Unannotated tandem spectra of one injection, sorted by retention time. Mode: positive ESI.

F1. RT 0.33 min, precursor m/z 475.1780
mzs: [133.061,301.057,134.044,137.046,150.058,116.034,133.033,286.094,130.085,87.056,134.065,145.050,130.049,127.041]
intensities: [1.000,0.194,0.176,0.176,0.142,0.097,0.095,0.064,0.058,0.058,0.055,0.053,0.052,0.048]

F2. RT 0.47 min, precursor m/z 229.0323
mzs: [168.012,150.055,156.011,182.027,229.035,183.036,169.015,128.017,149.047,151.060,157.016,164.017,170.010,200.037]
intensities: [1.000,0.500,0.495,0.489,0.257,0.248,0.115,0.066,0.064,0.059,0.055,0.055,0.048,0.041]

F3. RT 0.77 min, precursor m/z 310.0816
mzs: [221.033,203.022,129.056,237.029,185.012,151.036,219.019,157.018,167.002,285.096,193.036,185.045,201.006,175.029]
intensities: [1.000,0.896,0.844,0.636,0.567,0.547,0.462,0.287,0.287,0.283,0.260,0.258,0.235,0.226]

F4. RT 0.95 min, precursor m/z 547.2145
mzs: [188.071,205.098,189.074,146.061,206.102,144.081,159.092,118.067,132.078,170.060,130.065,337.108]
intensities: [1.000,0.328,0.134,0.104,0.039,0.033,0.033,0.020,0.015,0.015,0.013,0.011]

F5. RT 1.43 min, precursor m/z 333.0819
mzs: [149.060,105.033,153.018,150.065,167.033,223.026,149.024,169.014,193.015,155.034,195.028,183.027,219.031,125.022]
intensities: [1.000,0.224,0.164,0.160,0.111,0.104,0.068,0.066,0.062,0.057,0.057,0.055,0.052,0.050]

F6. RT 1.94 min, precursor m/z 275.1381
mzs: [146.061,188.070,144.081,118.066,132.080,158.083,170.061,143.073,147.064,189.053,98.061,133.086,189.077,130.065]
intensities: [1.000,0.387,0.383,0.224,0.170,0.155,0.100,0.087,0.083,0.054,0.050,0.041,0.039,0.037]

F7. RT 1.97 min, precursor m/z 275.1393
mzs: [146.061,188.070,144.080,118.065,132.082,158.085,170.058,147.061,189.058,143.074,229.129,142.067,131.050,215.022]
intensities: [1.000,0.340,0.339,0.255,0.255,0.190,0.117,0.100,0.093,0.066,0.046,0.045,0.040,0.038]

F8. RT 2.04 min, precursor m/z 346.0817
mzs: [147.045,165.055,148.048,119.049,237.030,257.034,166.059,219.016,185.041,239.024,85.031,147.000,281.045,189.006]
intensities: [1.000,0.318,0.113,0.082,0.062,0.052,0.042,0.041,0.023,0.020,0.019,0.019,0.018,0.017]

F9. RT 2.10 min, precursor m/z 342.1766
mzs: [147.044,165.055,117.090,163.074,105.032,127.076,119.050,148.045]
intensities: [1.000,0.453,0.193,0.150,0.140,0.089,0.086,0.054]

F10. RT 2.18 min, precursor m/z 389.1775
mzs: [389.179,227.122,131.052]
intensities: [1.000,0.108,0.102]

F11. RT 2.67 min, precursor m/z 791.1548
mzs: [347.065,499.112,389.076,457.099,415.062,371.067,399.091,129.054,329.056,500.114,377.107,353.054,417.065,348.064]
intensities: [1.000,0.559,0.522,0.369,0.352,0.313,0.274,0.231,0.169,0.158,0.140,0.137,0.112,0.104]

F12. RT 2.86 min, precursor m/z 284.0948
mzs: [131.049,103.055,163.076,132.054,201.055,135.044]
intensities: [1.000,0.321,0.192,0.130,0.071,0.044]

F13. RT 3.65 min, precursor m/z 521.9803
mzs: [271.060,272.064,244.129,275.092,221.081,239.091,263.090,165.091,147.078,209.081,161.097,129.104,305.099,287.092]
intensities: [1.000,0.203,0.141,0.127,0.123,0.114,0.105,0.092,0.091,0.086,0.079,0.078,0.051,0.048]

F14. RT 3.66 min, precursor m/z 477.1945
mzs: [477.195,185.046,271.057,157.015,129.054,354.094,474.136,156.074,252.094,313.086,345.155,475.133,295.023,153.126]
intensities: [1.000,0.253,0.203,0.160,0.150,0.126,0.110,0.095,0.088,0.083,0.081,0.079,0.073,0.072]

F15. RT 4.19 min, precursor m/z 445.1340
mzs: [197.081,179.071,159.028,198.086,127.039,109.030,97.030,207.100,287.055,145.049,87.009,231.047,221.082,81.034]
intensities: [1.000,0.139,0.138,0.107,0.103,0.076,0.069,0.068,0.062,0.055,0.053,0.044,0.042,0.041]

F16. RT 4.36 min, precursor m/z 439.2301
mzs: [439.230,369.188,277.185,259.167,203.056,385.050,184.074,370.195]
intensities: [1.000,0.093,0.040,0.039,0.037,0.035,0.029,0.023]

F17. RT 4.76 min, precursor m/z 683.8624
mzs: [406.707,120.080,371.190,480.244,295.165,86.097,613.313,407.207,182.080,371.692,136.077,536.785,403.172,480.744]
intensities: [1.000,0.920,0.857,0.558,0.550,0.466,0.460,0.440,0.424,0.369,0.274,0.261,0.255,0.224]

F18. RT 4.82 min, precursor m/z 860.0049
mzs: [860.005,258.109,230.114,169.134,731.451,730.952,850.496,197.128,231.171,851.001,441.307,437.204,615.869,616.372]
intensities: [1.000,0.732,0.599,0.540,0.414,0.396,0.383,0.370,0.330,0.319,0.316,0.305,0.299,0.287]

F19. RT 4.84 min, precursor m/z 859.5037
mzs: [859.502,258.109,169.134,230.114,197.129,850.998,730.954,731.452,437.204,231.172,441.307,850.497,615.873,240.097]
intensities: [1.000,0.936,0.813,0.796,0.667,0.505,0.501,0.448,0.441,0.430,0.425,0.417,0.398,0.397]

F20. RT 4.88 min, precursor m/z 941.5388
mzs: [292.129,941.538,421.173,136.076,441.308,181.098,730.378,730.954,825.955,826.453,731.449,882.496,422.175,293.131]
intensities: [1.000,0.889,0.788,0.444,0.315,0.292,0.251,0.234,0.222,0.203,0.185,0.171,0.163,0.152]

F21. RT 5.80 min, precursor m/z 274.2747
mzs: [274.273,256.266,189.054,131.049,106.086,102.096]
intensities: [1.000,0.180,0.141,0.085,0.081,0.048]

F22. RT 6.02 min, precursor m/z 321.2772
mzs: [209.151,321.275,210.154,139.073,127.074]
intensities: [1.000,0.126,0.121,0.048,0.041]

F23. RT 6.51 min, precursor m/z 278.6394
mzs: [189.055,184.074,216.978,131.048,125.001,104.109,180.955,154.943,149.013,131.003,86.096,198.966,261.114,162.949]
intensities: [1.000,0.910,0.349,0.314,0.306,0.282,0.250,0.219,0.193,0.184,0.182,0.182,0.170,0.169]

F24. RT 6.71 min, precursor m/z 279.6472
mzs: [184.074,189.053,125.000,240.101,131.050,216.978,172.953,104.109,228.979,198.970,86.098,154.942,136.935,190.966]
intensities: [1.000,0.469,0.444,0.350,0.258,0.210,0.184,0.183,0.176,0.168,0.141,0.123,0.122,0.108]

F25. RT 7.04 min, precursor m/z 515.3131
mzs: [459.249,104.106,313.276,146.983,460.253,184.071,478.327,459.179]
intensities: [1.000,0.268,0.207,0.193,0.176,0.049,0.047,0.045]

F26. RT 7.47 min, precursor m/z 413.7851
mzs: [339.220,357.226]
intensities: [1.000,0.291]

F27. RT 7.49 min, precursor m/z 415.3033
mzs: [415.304,339.225,357.233,125.003]
intensities: [1.000,0.227,0.074,0.050]

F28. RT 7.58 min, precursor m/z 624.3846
mzs: [622.029,540.006,483.368,477.990,558.017,475.995,393.971,455.987,484.373,415.972,413.977,541.008]
intensities: [1.000,0.100,0.049,0.039,0.037,0.019,0.018,0.017,0.016,0.013,0.012,0.010]

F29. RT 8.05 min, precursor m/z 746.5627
mzs: [133.088,184.075,746.557,177.112,89.061,547.335,548.336,603.542,199.211,308.302,605.567,577.522,134.089]
intensities: [1.000,0.728,0.678,0.644,0.562,0.414,0.335,0.333,0.253,0.215,0.215,0.212,0.189]

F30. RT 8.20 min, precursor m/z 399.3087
mzs: [399.309,175.014,231.078,232.084]
intensities: [1.000,0.244,0.161,0.049]

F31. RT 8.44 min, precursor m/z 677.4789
mzs: [677.482,184.075,577.514,365.139,337.111,506.363,365.107,578.529,366.147]
intensities: [1.000,0.104,0.103,0.097,0.076,0.042,0.035,0.032,0.029]

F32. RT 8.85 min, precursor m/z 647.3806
mzs: [225.112,337.105,207.101,226.118,264.268,139.037,165.056]
intensities: [1.000,0.283,0.214,0.126,0.058,0.048,0.048]

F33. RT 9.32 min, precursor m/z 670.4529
mzs: [670.455,622.027,575.502,389.250,577.521,157.103]
intensities: [1.000,0.189,0.143,0.061,0.051,0.047]

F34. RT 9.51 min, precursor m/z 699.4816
mzs: [699.479,184.073,603.536,599.512,601.527,447.299,175.132,605.551,602.537,577.518,604.531,117.091,157.106,331.205]
intensities: [1.000,0.351,0.146,0.093,0.070,0.066,0.065,0.065,0.059,0.049,0.047,0.042,0.042,0.041]

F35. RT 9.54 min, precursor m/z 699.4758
mzs: [699.478,603.535,184.076,605.549,604.532,601.518,577.518,389.255,599.502,602.524,117.090,447.283,697.475,339.283]
intensities: [1.000,0.206,0.205,0.091,0.089,0.085,0.079,0.077,0.072,0.062,0.049,0.047,0.046,0.044]

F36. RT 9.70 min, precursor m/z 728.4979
mzs: [728.497,184.074,591.572,589.483,603.537,175.134,277.220,590.483,447.295,117.094,563.371,505.336,621.408,109.101]
intensities: [1.000,0.125,0.059,0.049,0.044,0.043,0.032,0.032,0.031,0.030,0.030,0.028,0.025,0.024]

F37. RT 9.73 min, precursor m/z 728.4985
mzs: [728.497,337.105,184.074,591.568,505.335,277.221,389.249,627.527,603.526,589.485,233.179,447.300,631.565,109.103]
intensities: [1.000,0.146,0.139,0.070,0.042,0.040,0.039,0.032,0.030,0.027,0.026,0.024,0.023,0.022]

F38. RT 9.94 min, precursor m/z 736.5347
mzs: [736.533,184.075,592.572,482.309,108.086,175.132]
intensities: [1.000,0.026,0.008,0.007,0.006,0.006]

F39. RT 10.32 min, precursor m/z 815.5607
mzs: [184.074,815.562,813.514,185.077,337.106,146.981,505.338,447.294,679.464,812.606,628.532,389.250,563.380,680.463]
intensities: [1.000,0.743,0.112,0.050,0.038,0.035,0.032,0.028,0.028,0.026,0.025,0.024,0.022,0.021]

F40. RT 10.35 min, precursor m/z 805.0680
mzs: [184.073,146.984,389.251,447.294,679.467,751.519,563.375,505.330,175.132,365.110,621.415,233.176,605.549,737.503]
intensities: [1.000,0.289,0.249,0.208,0.196,0.178,0.168,0.147,0.144,0.142,0.141,0.126,0.113,0.110]

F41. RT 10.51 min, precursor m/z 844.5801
mzs: [844.580,621.417,184.074,447.294,563.372,505.341,117.090,737.508,679.460,389.244,175.133,680.465,186.124,157.103]
intensities: [1.000,0.057,0.049,0.048,0.044,0.039,0.038,0.035,0.030,0.029,0.027,0.020,0.019,0.018]

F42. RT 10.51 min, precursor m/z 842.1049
mzs: [184.071,563.375,117.092,737.502,505.336,679.454,389.254,621.414,233.176,447.293,564.390,157.122,365.108,175.130]
intensities: [1.000,0.847,0.660,0.537,0.531,0.509,0.423,0.408,0.395,0.373,0.357,0.349,0.338,0.324]

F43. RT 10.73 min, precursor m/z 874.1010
mzs: [874.101,575.501,872.598,505.331,447.289,871.741,621.421,365.103,186.123,175.132,563.374,389.248,679.458,737.499]
intensities: [1.000,0.113,0.066,0.060,0.056,0.043,0.039,0.034,0.034,0.032,0.032,0.027,0.026,0.025]

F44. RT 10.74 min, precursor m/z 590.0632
mzs: [590.064,365.109,389.252,203.053,587.549,505.339]
intensities: [1.000,0.100,0.092,0.060,0.058,0.050]

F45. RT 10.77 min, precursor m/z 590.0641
mzs: [590.065,365.108,505.333,587.552,203.054]
intensities: [1.000,0.146,0.063,0.056,0.053]

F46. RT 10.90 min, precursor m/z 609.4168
mzs: [609.412,389.254,438.288,203.054,175.134,447.290,365.106]
intensities: [1.000,0.060,0.059,0.046,0.045,0.043,0.041]

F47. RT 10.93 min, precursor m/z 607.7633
mzs: [447.295,203.055,505.339,605.430,605.398,389.253,409.273,310.307,365.102,467.810,604.748,175.140,157.106,380.744]
intensities: [1.000,0.639,0.565,0.537,0.410,0.406,0.381,0.377,0.369,0.365,0.356,0.348,0.320,0.316]

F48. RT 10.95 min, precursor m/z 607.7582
mzs: [203.051,447.292,365.106,313.196,563.387,409.272,505.346,467.297,605.070,389.250,409.772,438.795,380.238,467.807]
intensities: [1.000,0.796,0.710,0.608,0.511,0.477,0.472,0.459,0.455,0.443,0.438,0.392,0.387,0.357]

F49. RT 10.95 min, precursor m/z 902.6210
mzs: [902.623,447.292,737.504,621.420,795.542,736.484,175.133,505.336,389.256,563.378,679.457,186.121,215.142,601.518]
intensities: [1.000,0.060,0.054,0.050,0.049,0.047,0.042,0.041,0.033,0.029,0.029,0.027,0.024,0.024]

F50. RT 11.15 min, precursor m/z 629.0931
mzs: [629.094,621.424,447.295,467.316,409.269,438.294,389.250,313.201,554.372,186.125,365.106,505.332,563.374,351.226]
intensities: [1.000,0.044,0.041,0.030,0.027,0.027,0.026,0.025,0.025,0.025,0.021,0.021,0.020,0.020]

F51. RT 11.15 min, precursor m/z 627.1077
mzs: [624.035,625.034,623.032,409.261,505.326,621.413,117.093,525.353,563.378,542.011,624.369,447.298,467.305,438.792]
intensities: [1.000,0.156,0.127,0.113,0.108,0.108,0.105,0.099,0.087,0.084,0.077,0.070,0.068,0.065]

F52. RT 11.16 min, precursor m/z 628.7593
mzs: [628.757,447.291,563.377,409.265,331.208,389.249,621.426,438.789,506.339,186.123,117.093,467.310,371.237,380.240]
intensities: [1.000,0.065,0.038,0.032,0.030,0.027,0.027,0.023,0.023,0.022,0.022,0.022,0.021,0.021]

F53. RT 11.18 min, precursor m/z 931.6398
mzs: [931.643,762.504,621.421,164.007,505.335,447.292,763.502,719.459,795.547,563.386,679.455,177.109,117.094,853.582]
intensities: [1.000,0.098,0.079,0.069,0.048,0.047,0.047,0.045,0.037,0.035,0.030,0.029,0.028,0.028]

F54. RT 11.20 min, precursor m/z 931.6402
mzs: [931.639,762.508,763.504,563.376,117.092,186.125,164.009,365.105,389.254,679.463,505.334,621.478,115.075,621.416]
intensities: [1.000,0.106,0.071,0.059,0.057,0.050,0.044,0.044,0.042,0.041,0.039,0.036,0.035,0.035]

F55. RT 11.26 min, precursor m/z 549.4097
mzs: [549.413,203.055,411.348,439.384,299.222,293.175,355.291,271.189,321.204,440.383]
intensities: [1.000,0.167,0.162,0.145,0.108,0.075,0.075,0.072,0.067,0.054]

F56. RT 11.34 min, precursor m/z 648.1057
mzs: [648.105,337.105,338.109,438.288,203.053,409.268,505.342,264.267,447.296,365.103,389.251,380.244]
intensities: [1.000,0.375,0.069,0.065,0.064,0.063,0.062,0.062,0.061,0.050,0.049,0.040]

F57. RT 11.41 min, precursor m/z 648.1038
mzs: [648.106,337.105,409.265,264.264,438.285,467.309,621.416,563.375,447.296,505.333,380.251,175.133,313.201,389.247]
intensities: [1.000,0.125,0.052,0.047,0.039,0.039,0.035,0.032,0.028,0.026,0.024,0.024,0.023,0.022]

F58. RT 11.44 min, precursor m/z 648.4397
mzs: [648.439,337.105,447.292,264.270,505.334,621.417,409.772,409.266,389.254,438.288,351.226,496.325,380.247,380.753]
intensities: [1.000,0.151,0.065,0.046,0.036,0.033,0.030,0.029,0.029,0.028,0.027,0.025,0.024,0.022]

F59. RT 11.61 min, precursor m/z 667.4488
mzs: [667.450,475.279,394.240,409.272,613.478,371.247,563.389,621.416,417.239,452.271,438.293,447.301,467.326,365.140]
intensities: [1.000,0.036,0.035,0.035,0.035,0.035,0.034,0.034,0.033,0.031,0.030,0.030,0.029,0.029]

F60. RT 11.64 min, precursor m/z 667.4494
mzs: [667.447,613.475,389.252,467.309,409.267,447.288,563.380,351.226,438.283,505.336,632.433,423.766,621.416,99.082]
intensities: [1.000,0.060,0.052,0.046,0.045,0.039,0.035,0.033,0.029,0.028,0.025,0.025,0.025,0.023]

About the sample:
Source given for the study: food metagenome
Acquired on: maXis
Study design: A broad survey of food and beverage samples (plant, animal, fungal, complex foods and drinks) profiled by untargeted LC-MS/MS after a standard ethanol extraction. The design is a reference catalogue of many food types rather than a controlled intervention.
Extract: ethanol-water (19:1)
Method: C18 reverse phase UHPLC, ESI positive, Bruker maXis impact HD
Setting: solid material, frozen
Food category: food_source_plant
Material: Strawberries_raw_with_sugar
Dataset: GFOP - Food - Beverage - Data set 1
Tags: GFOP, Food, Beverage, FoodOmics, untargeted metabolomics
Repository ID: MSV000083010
